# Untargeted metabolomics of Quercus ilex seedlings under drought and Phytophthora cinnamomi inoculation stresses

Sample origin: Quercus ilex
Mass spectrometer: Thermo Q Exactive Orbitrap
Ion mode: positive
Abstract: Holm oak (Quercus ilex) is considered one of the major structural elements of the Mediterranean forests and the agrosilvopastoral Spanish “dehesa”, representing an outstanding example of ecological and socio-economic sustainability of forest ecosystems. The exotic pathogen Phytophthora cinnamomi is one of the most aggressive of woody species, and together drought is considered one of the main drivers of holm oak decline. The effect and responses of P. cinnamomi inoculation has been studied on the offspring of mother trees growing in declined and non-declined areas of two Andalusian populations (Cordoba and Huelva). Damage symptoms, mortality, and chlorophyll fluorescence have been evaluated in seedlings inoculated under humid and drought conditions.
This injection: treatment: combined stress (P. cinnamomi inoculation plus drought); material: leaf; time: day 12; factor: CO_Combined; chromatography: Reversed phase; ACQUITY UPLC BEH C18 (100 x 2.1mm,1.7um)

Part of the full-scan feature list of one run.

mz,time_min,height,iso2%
251.1613,6.05,6.7e6,-
371.1670,6.05,4.5e6,-
193.1584,6.05,4.0e6,-
169.1220,6.05,3.1e6,-
343.1723,6.05,1.5e6,-
127.1115,6.05,1.4e6,-
229.1794,6.05,1.4e6,-
539.2688,6.06,4.1e6,-
556.2954,6.06,2.1e6,-
331.1743,6.06,1.9e6,-
543.2402,6.06,1.6e6,-
341.1377,6.06,2.7e6,-
225.1481,6.07,5.8e6,-
411.1982,6.07,5.3e6,-
427.1931,6.07,2.4e6,-
501.0994,6.07,9.3e6,6
489.2298,6.07,5.3e6,-
361.1639,6.07,5.2e6,-
413.1564,6.07,1.9e6,-
499.1799,6.07,1.4e6,-
331.1534,6.08,9.9e6,-
509.1281,6.08,8.0e6,5
207.0986,6.08,6.1e6,-
317.0649,6.08,5.0e6,-
531.1099,6.08,2.8e6,-
347.0753,6.08,2.2e6,-
579.2030,6.08,7.0e6,6
383.1458,6.08,3.7e6,-
325.1276,6.08,3.0e6,-
485.1984,6.08,2.5e6,-
253.1045,6.08,2.0e6,-
199.0962,6.08,1.5e6,-
473.1984,6.09,2.2e6,-
417.2815,6.09,2.9e6,-
419.0965,6.09,2.5e6,-
501.2297,6.09,1.5e6,-
463.2164,6.09,1.5e6,-
84.9594,6.10,5.6e6,-
134.9962,6.10,5.3e6,-
265.1429,6.10,2.3e6,-
609.2302,6.10,1.6e6,-
125.9860,6.10,2.6e6,-
249.1116,6.11,3.3e6,-
137.1322,6.11,2.7e6,-
158.0122,6.11,2.4e6,-
579.2202,6.11,1.6e6,-
595.2347,6.12,7.3e6,6
401.2864,6.12,5.6e6,-
416.2632,6.12,3.3e6,-
170.1535,6.12,1.6e6,-
379.3046,6.12,1.4e6,-
581.2345,6.13,6.9e6,-
205.0799,6.13,1.5e6,-
191.1425,6.13,1.2e7,-
153.1270,6.13,1.0e7,-
151.1113,6.13,4.8e6,-
763.3860,6.13,3.6e6,-
255.0897,6.13,2.4e6,-
469.1845,6.13,1.9e6,-
789.1856,6.13,1.8e6,-
149.1321,6.13,1.4e6,-
575.2664,6.14,1.8e6,-
409.1614,6.14,1.7e6,-
345.1536,6.14,1.5e6,-
500.2479,6.14,1.4e6,-
169.1218,6.14,5.5e6,-
505.2033,6.14,3.3e6,-
265.1040,6.14,3.0e6,-
91.0536,6.14,1.9e6,-
227.0882,6.15,2.7e6,-
166.0881,6.15,2.6e6,-
168.1321,6.15,2.5e6,-
505.1498,6.15,2.1e6,-
373.1824,6.15,2.0e6,-
205.6969,6.15,1.5e6,-
301.0952,6.15,1.5e6,-
208.5149,6.15,1.4e6,-
93.0696,6.16,5.9e6,-
230.1745,6.16,4.9e6,-
606.2466,6.16,4.8e6,-
413.1901,6.16,4.4e6,-
425.1456,6.16,4.1e6,38
107.0488,6.16,3.8e6,-
351.2157,6.16,3.7e6,-
91.0538,6.16,3.3e6,-
241.0363,6.16,3.3e6,-
453.1785,6.16,2.6e6,-
131.0852,6.16,2.4e6,-
103.0539,6.16,2.3e6,-
561.3233,6.16,2.0e6,-
389.1895,6.16,1.8e6,-
335.1329,6.16,1.7e6,-
431.1393,6.16,1.7e6,-
168.1020,6.16,1.4e6,-
213.1480,6.16,1.4e6,-
95.0852,6.16,1.2e7,-
202.1433,6.16,1.2e7,-
422.1374,6.16,1.1e7,-
591.2826,6.16,1.0e7,8
109.0645,6.16,7.9e6,-
119.0852,6.16,7.2e6,27
199.1324,6.16,4.8e6,-
223.0725,6.16,4.4e6,-
333.2051,6.16,4.3e6,-
391.1955,6.16,4.0e6,-
315.1948,6.16,2.5e6,-
97.0645,6.16,1.9e6,-
391.2081,6.16,1.8e6,-
575.3047,6.16,1.7e6,-
106.0773,6.16,1.6e6,-
145.0855,6.16,1.4e6,-
495.1827,6.17,3.5e6,-
535.1774,6.17,3.4e6,-
79.0538,6.17,3.3e6,-
475.1775,6.17,2.9e6,-
208.0541,6.17,2.7e6,-
253.0914,6.17,2.6e6,-
367.1605,6.17,2.1e6,-
221.1529,6.17,1.9e6,-
77.0383,6.17,1.7e6,-
261.1454,6.17,1.6e6,-
413.1428,6.17,1.4e6,-
505.2241,6.17,5.0e6,-
270.0723,6.17,3.3e6,-
317.0284,6.17,2.7e6,-
302.0805,6.17,2.1e6,-
168.1349,6.17,2.1e6,-
777.3072,6.17,1.9e6,-
483.2423,6.17,1.7e6,-
657.2501,6.18,4.7e6,8
463.0858,6.18,3.1e6,-
545.2555,6.18,2.6e6,-
525.1564,6.18,1.8e6,-
829.2873,6.18,1.5e6,-
299.1483,6.18,1.4e6,-
487.2138,6.19,4.8e6,-
421.1526,6.19,3.4e6,-
459.2191,6.19,2.9e6,-
334.1851,6.19,2.3e6,-
485.1981,6.19,2.2e6,-
383.2053,6.19,2.0e6,-
447.1827,6.19,1.8e6,-
383.1531,6.19,1.7e6,-
139.0750,6.19,3.3e6,-
125.0958,6.19,2.7e6,-
183.1376,6.19,1.6e6,-
436.1167,6.19,1.4e6,-
560.2689,6.20,6.6e6,6
329.1587,6.20,6.4e6,-
477.2108,6.20,4.5e6,-
191.1036,6.20,3.8e6,-
260.1850,6.20,3.3e6,-
129.0543,6.20,2.5e6,-
315.1583,6.20,2.4e6,-
311.1482,6.20,1.2e7,-
199.0961,6.20,8.9e6,-
209.0803,6.20,6.6e6,-
153.0906,6.20,4.8e6,-
579.2022,6.20,4.6e6,13
471.2188,6.20,3.9e6,-
507.2210,6.20,3.4e6,-
284.0336,6.20,2.5e6,-
397.1847,6.20,2.5e6,-
325.1274,6.20,2.4e6,-
390.1426,6.20,1.8e6,-
243.0598,6.20,1.7e6,-
283.1534,6.20,1.7e6,-
489.2110,6.20,1.5e6,-
475.1930,6.20,1.4e6,-
563.3390,6.20,1.4e6,-
459.2004,6.20,1.4e6,-
283.0483,6.21,5.4e6,-
435.1317,6.21,2.0e6,-
291.0982,6.21,1.9e6,-
315.0746,6.21,1.9e6,-
209.1141,6.21,1.9e6,-
503.2087,6.22,3.5e6,-
699.2821,6.22,1.5e6,-
463.3244,6.23,6.8e6,4
211.0933,6.23,4.3e6,-
217.1430,6.23,1.5e6,-
441.3425,6.23,3.7e6,-
165.0906,6.24,1.0e7,-
247.1299,6.24,1.0e7,-
241.1429,6.24,6.2e6,-
263.1248,6.24,2.5e6,-
136.9893,6.24,1.7e6,-
98.9839,6.24,1.3e7,-
227.1636,6.24,2.6e6,-
155.1063,6.25,5.3e6,-
137.0958,6.25,4.0e6,-
249.1455,6.25,3.9e6,-
113.0594,6.25,2.6e6,-
189.1269,6.25,2.1e6,-
172.9781,6.25,1.7e6,-
505.2029,6.25,1.6e6,-
355.1719,6.25,1.3e7,-
165.1270,6.25,6.1e6,-
517.2244,6.25,3.1e6,-
462.3477,6.26,1.1e7,-
